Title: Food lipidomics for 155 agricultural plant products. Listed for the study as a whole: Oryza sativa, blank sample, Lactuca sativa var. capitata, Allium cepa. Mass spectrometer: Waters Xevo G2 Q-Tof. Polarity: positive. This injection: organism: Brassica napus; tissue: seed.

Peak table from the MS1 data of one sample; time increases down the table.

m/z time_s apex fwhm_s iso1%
282.280 154 1.1e3 4 -
229.203 154 5.3e2 3 -
443.387 154 1.2e3 2 -
151.098 154 7.2e2 2 -
193.147 154 5.6e2 2 -
444.383 154 3.8e2 2 -
425.380 154 8.1e2 2 -
215.020 154 5.2e2 1 -
391.287 154 1.3e3 4 -
187.133 155 3.3e2 1 -
105.954 155 3.5e2 5 -
111.094 155 4.1e2 3 -
524.384 156 7.1e2 2 -
417.297 156 4.4e2 4 -
418.243 156 4.1e2 3 -
131.107 156 3.6e2 2 -
114.091 156 5.4e2 4 -
371.324 156 4.1e2 3 -
130.162 156 3.8e2 2 -
151.100 156 5.5e2 3 -
187.128 156 3.4e2 2 -
279.160 157 8.9e2 9 -
281.243 157 4.7e2 1 -
229.198 157 4.3e2 4 -
338.344 157 3.2e2 3 -
199.174 157 6.0e2 2 -
303.287 157 5.4e2 4 -
271.273 157 1.8e3 9 -
237.183 157 5.2e2 2 -
283.264 157 5.7e2 5 -
166.959 158 3.5e2 4 -
219.173 158 3.3e2 2 -
139.046 158 7.8e2 9 -
171.131 158 6.7e2 2 -
279.156 159 6.2e2 2 -
309.229 159 4.9e2 5 -
163.131 159 3.4e2 9 -
171.115 159 3.4e2 2 -
392.283 159 3.8e2 2 -
566.378 159 3.5e2 2 -
460.366 159 4.4e2 3 -
405.258 159 3.8e2 3 -
129.103 160 1.2e3 6 -
283.257 160 7.6e2 1 -
379.287 160 7.0e2 2 -
198.160 160 3.4e2 3 -
357.298 160 1.1e3 3 -
267.149 160 7.7e2 4 -
374.334 160 7.1e2 2 -
338.336 160 4.7e2 3 -
237.166 160 4.7e2 3 -
433.296 160 4.5e2 2 -
283.279 160 4.2e2 2 -
293.169 160 3.3e2 2 -
327.259 160 3.2e2 2 -
193.149 160 4.1e2 3 -
127.112 160 3.6e2 7 -
363.306 160 3.5e2 3 -
193.144 160 9.1e2 1 -
335.295 160 8.0e2 3 -
195.121 160 5.1e2 4 -
459.379 160 3.7e2 3 -
379.283 161 9.0e2 3 -
121.124 161 6.8e2 6 -
374.319 161 6.4e2 2 -
338.341 161 1.1e3 3 -
441.372 161 8.9e2 3 -
139.041 162 7.0e2 2 -
103.954 162 5.2e2 2 -
460.351 162 4.2e2 2 -
391.279 162 1.6e3 5 -
251.186 162 8.3e2 3 -
354.303 162 6.5e2 4 -
157.089 162 3.2e2 2 -
345.289 162 5.3e2 2 -
193.145 162 5.7e2 2 -
303.283 162 4.3e2 3 -
199.165 162 3.6e2 3 -
244.187 162 3.5e2 4 -
405.258 163 3.8e2 4 -
199.170 163 6.3e2 3 -
283.268 163 5.4e2 4 -
111.092 163 4.1e2 2 -
282.275 163 9.5e2 2 -
157.098 163 4.1e2 2 -
195.125 164 5.8e2 3 -
207.160 164 4.5e2 4 -
566.387 164 4.1e2 1 -
127.113 164 4.0e2 4 -
385.344 164 6.4e2 2 -
279.157 165 8.2e2 7 -
293.176 165 4.4e2 2 -
418.235 165 3.5e2 2 -
199.175 165 5.0e2 1 -
237.183 165 3.6e2 2 -
102.093 165 3.4e2 3 -
419.310 165 5.5e2 5 -
309.225 165 4.6e2 2 -
214.094 165 4.0e2 3 -
313.265 165 8.2e2 1 -
193.154 165 8.0e2 2 -
219.174 165 4.2e2 2 -
149.020 165 4.1e2 2 -
433.295 165 4.0e2 2 -
408.309 166 1.5e3 2 -
244.191 166 1.4e3 3 -
226.182 166 1.2e3 2 -
139.052 166 5.5e2 2 -
387.147 166 4.1e2 1 -
226.179 166 1.0e3 3 -
119.091 166 6.4e2 2 -
392.287 166 5.0e2 3 -
445.373 166 4.9e2 2 -
385.352 166 4.4e2 2 -
431.389 166 4.2e2 2 -
198.176 166 3.8e2 2 -
444.377 166 1.8e3 3 -
173.134 166 1.5e3 3 -
209.154 166 1.4e3 3 -
417.360 166 7.8e2 2 -
211.169 166 6.3e2 4 -
198.185 166 5.4e2 3 -
209.178 166 3.9e2 2 -
175.152 166 3.6e2 2 -
371.322 166 3.5e2 2 -
566.364 166 3.4e2 2 -
270.243 167 1.0e3 2 -
151.097 167 7.1e2 2 -
794.521 167 4.9e2 1 -
267.152 167 4.5e2 2 -
131.085 167 3.6e2 2 -
771.653 167 3.3e2 2 -
163.149 167 9.5e2 3 -
419.314 167 7.5e2 3 -
207.152 167 5.9e2 1 -
130.051 167 4.2e2 3 -
205.090 167 3.3e2 2 -
146.976 167 9.5e2 3 -
193.143 167 5.9e2 2 -
486.383 168 3.5e2 1 -
391.282 168 1.8e3 3 -
229.198 168 8.4e2 2 -
143.111 168 5.3e2 2 -
163.141 168 3.6e2 2 -
105.953 168 3.4e2 2 -
474.395 168 4.9e2 3 -
198.188 168 4.3e2 2 -
149.023 168 8.9e2 4 -
119.088 168 7.0e2 2 -
267.148 168 4.7e2 3 -
142.942 168 3.5e2 1 -
566.386 169 3.4e2 2 -
283.259 169 5.6e2 1 -
103.113 169 4.2e2 7 -
244.191 169 3.5e2 1 -
524.383 169 8.5e2 2 -
392.285 169 5.5e2 2 -
103.957 169 4.7e2 5 -
163.134 170 3.4e2 4 -
385.345 170 7.1e2 2 -
171.134 170 4.2e2 2 -
114.093 170 4.2e2 1 -
129.101 171 8.8e2 2 -
338.338 171 1.7e3 5 -
271.271 171 8.7e2 2 -
385.349 171 6.8e2 4 -
339.341 172 5.6e2 3 -
114.095 172 4.6e2 4 -
244.196 172 8.2e2 1 -
195.126 172 4.1e2 3 -
117.093 172 3.7e2 4 -
385.340 172 6.1e2 1 -
343.285 172 4.5e2 3 -
119.091 172 3.8e2 4 -
251.186 172 9.1e2 3 -
392.298 172 7.1e2 1 -
399.330 172 5.6e2 3 -
111.090 172 3.6e2 2 -
193.146 173 6.6e2 5 -
139.044 173 5.6e2 3 -
258.119 173 4.0e2 3 -
166.957 173 8.5e2 2 -
151.098 173 7.0e2 5 -
114.091 173 4.8e2 2 -
283.265 173 7.0e2 2 -
413.271 174 5.9e2 1 -
158.153 174 4.0e2 1 -
338.340 174 1.4e3 4 -
579.412 174 7.8e2 3 -
117.096 174 6.0e2 1 -
392.290 174 5.6e2 2 -
329.004 174 4.0e2 5 -
226.179 174 8.1e2 3 -
242.211 174 6.8e2 3 -
181.156 174 5.2e2 3 -
658.465 174 4.7e2 2 -
355.323 174 4.0e2 3 -
279.096 174 3.6e2 3 -
279.158 174 9.4e2 3 -
164.958 174 6.1e2 1 -
198.188 174 5.6e2 2 -
424.284 174 4.4e2 2 -
385.352 174 3.9e2 2 -
578.425 175 1.7e3 2 19
444.380 175 1.6e3 3 -
173.132 175 9.4e2 3 -
724.516 175 7.0e2 2 -
267.145 175 5.3e2 2 -
142.939 175 4.5e2 2 -
229.210 175 4.0e2 2 -
327.077 175 3.6e2 2 -
540.420 175 9.8e2 2 -
193.153 175 9.0e2 3 -
227.167 175 6.7e2 3 -
459.375 175 5.1e2 2 -
211.169 175 5.0e2 3 -
209.179 175 4.8e2 1 -
341.268 175 4.2e2 3 -
508.397 175 3.7e2 2 -
172.151 175 3.3e2 3 -
339.346 175 3.3e2 2 -
408.303 175 9.0e2 3 -
129.101 175 8.8e2 2 -
198.185 175 5.7e2 2 -
181.160 175 5.6e2 2 -
431.384 175 4.8e2 2 -
420.241 175 4.4e2 1 -
566.373 175 3.5e2 2 -
190.956 175 1.7e3 2 -
417.364 175 1.0e3 2 -
173.136 175 8.5e2 3 -
175.147 175 4.8e2 1 -
191.142 176 5.6e2 2 -
287.229 176 4.1e2 4 -
205.088 176 3.5e2 5 -
119.085 176 6.4e2 3 -
419.314 176 6.4e2 2 -
190.947 176 1.2e3 2 -
117.089 176 1.1e3 2 -
444.370 176 7.6e2 3 -
209.161 176 6.5e2 3 -
121.104 176 5.5e2 2 -
540.414 176 4.6e2 2 -
293.166 176 3.5e2 2 -
337.308 177 5.4e2 4 -
121.123 177 9.9e2 4 -
271.269 177 4.2e2 2 -
355.323 177 3.9e2 3 -
181.166 177 3.3e2 2 -
310.309 177 6.7e2 4 -
199.169 178 6.3e2 2 -
103.111 178 4.2e2 4 -
524.394 178 3.6e2 3 -
293.178 178 3.5e2 13 -
107.071 178 3.3e2 5 -
794.531 178 3.2e2 2 -
251.183 178 1.2e3 3 -
798.521 178 6.2e2 2 -
267.146 178 5.1e2 2 -
129.101 178 9.6e2 3 -
135.104 178 8.2e2 1 -
139.047 179 7.0e2 2 -
279.160 179 7.0e2 2 -
193.140 179 6.9e2 2 -
139.038 179 4.9e2 1 -
103.955 179 8.7e2 2 -
207.163 179 4.0e2 2 -
177.053 180 9.3e2 3 -
365.343 180 3.6e2 2 -
121.121 180 5.5e2 2 -
372.249 180 5.2e2 2 -
111.092 180 4.3e2 6 -
504.322 180 3.5e2 1 -
343.280 180 4.5e2 2 -
309.231 180 3.3e2 2 -
357.297 180 5.3e2 3 -
267.141 180 5.0e2 2 -
327.288 180 3.8e2 4 -
420.324 181 8.7e2 2 -
355.320 181 3.9e2 3 -
245.008 181 3.3e2 4 -
251.186 181 1.0e3 5 -
199.169 181 5.3e2 2 -
284.299 181 3.7e2 3 -
482.415 181 3.4e2 2 -
608.415 181 7.0e2 2 -
310.312 181 5.8e2 3 -
111.088 181 4.8e2 4 -
508.393 181 3.3e2 6 -
371.307 181 6.6e2 3 -
435.306 181 5.8e2 5 -
418.242 181 5.2e2 3 -
258.114 181 5.0e2 5 -
163.130 181 4.5e2 3 -
164.955 181 3.4e2 5 -
309.224 181 3.2e2 5 -
279.154 182 1.1e3 5 -
194.117 182 4.2e2 3 -
435.318 183 7.1e2 4 -
139.044 183 5.8e2 5 -
393.283 183 4.4e2 5 -
450.322 183 3.2e2 4 -
435.321 183 8.1e2 4 -
607.421 184 6.7e2 4 -
103.112 184 6.4e2 3 -
179.068 184 3.3e2 5 -
164.959 185 3.3e2 3 -
329.000 185 4.1e2 3 -
190.957 185 1.8e3 22 -
271.276 185 9.3e2 3 -
381.334 185 3.5e2 5 -
419.316 186 9.9e2 11 -
385.328 187 7.3e2 4 -
171.133 187 4.3e2 4 -
524.374 187 3.5e2 5 -
336.320 188 8.4e2 4 -
103.112 188 5.6e2 4 -
773.560 188 3.4e2 3 -
414.264 188 1.3e3 3 -
284.293 188 4.2e2 4 -
772.540 189 8.2e2 5 42
139.045 189 6.1e2 4 -
114.093 189 3.7e2 9 -
427.377 189 3.5e2 4 -
474.381 189 3.3e2 6 -
437.343 190 4.9e2 4 -
102.091 190 3.9e2 3 -
414.272 190 1.5e3 9 -
524.392 190 9.6e2 4 -
398.288 190 5.7e2 2 -
309.226 190 3.9e2 6 -
107.070 190 3.7e2 4 -
151.096 191 8.2e2 13 -
1088.629 191 6.7e2 4 -
142.936 191 4.5e2 6 -
584.397 191 1.2e3 4 -
113.133 191 8.5e2 5 -
796.537 191 7.6e2 3 -
408.313 191 5.4e2 3 -
436.338 192 1.7e3 5 -
397.290 192 1.1e3 11 -
524.401 192 1.0e3 7 -
415.351 192 7.6e2 5 -
163.132 192 5.5e2 5 -
191.070 192 4.6e2 8 -
209.081 193 1.2e3 7 -
423.316 193 5.5e2 5 -
974.665 193 5.0e2 3 -
111.092 193 3.3e2 12 -
437.336 194 3.7e2 5 -
119.091 194 3.6e2 8 -
259.186 195 5.0e2 4 -
199.169 195 4.9e2 15 -
211.169 195 4.5e2 4 -
388.340 195 1.2e3 9 -
407.361 195 8.1e2 3 -
592.452 196 1.7e3 6 -
597.411 196 1.0e3 4 -
139.048 196 4.1e2 6 -
570.461 197 5.4e2 7 -
207.158 197 4.3e2 12 -
156.114 197 4.0e2 16 -
139.041 197 3.6e2 7 -
151.101 198 1.2e3 6 -
193.138 198 6.9e2 6 -
227.198 198 4.6e2 4 -
478.350 198 3.3e2 5 -
102.090 199 9.3e2 6 -
237.170 199 3.4e2 3 -
193.144 199 6.6e2 18 -
391.210 199 5.5e2 7 -
418.235 199 4.9e2 17 -
258.116 199 4.5e2 5 -
533.375 200 7.0e2 4 -
152.073 200 5.0e2 5 -
441.372 200 3.4e2 3 -
406.304 200 9.9e2 4 -
872.521 200 9.7e2 3 -
772.548 200 3.5e2 4 -
1148.820 201 8.4e2 3 -
115.087 201 5.9e2 5 -
114.089 201 4.8e2 6 -
182.194 201 4.5e2 4 -
1142.893 201 3.5e2 3 -
569.433 201 9.7e2 5 -
252.189 201 4.5e2 2 -
280.166 201 4.2e2 5 -
932.522 201 3.7e2 2 -
219.174 201 3.6e2 8 -
279.167 202 1.8e3 11 -
774.565 202 1.6e3 5 40
402.355 202 3.5e2 14 -
164.958 202 3.3e2 10 -
171.135 203 6.5e2 6 -
103.112 203 5.1e2 8 -
244.181 203 3.5e2 4 -
312.325 203 1.5e3 4 -
798.568 203 1.4e3 3 -
802.598 203 5.5e2 12 -
752.518 203 5.3e2 4 -
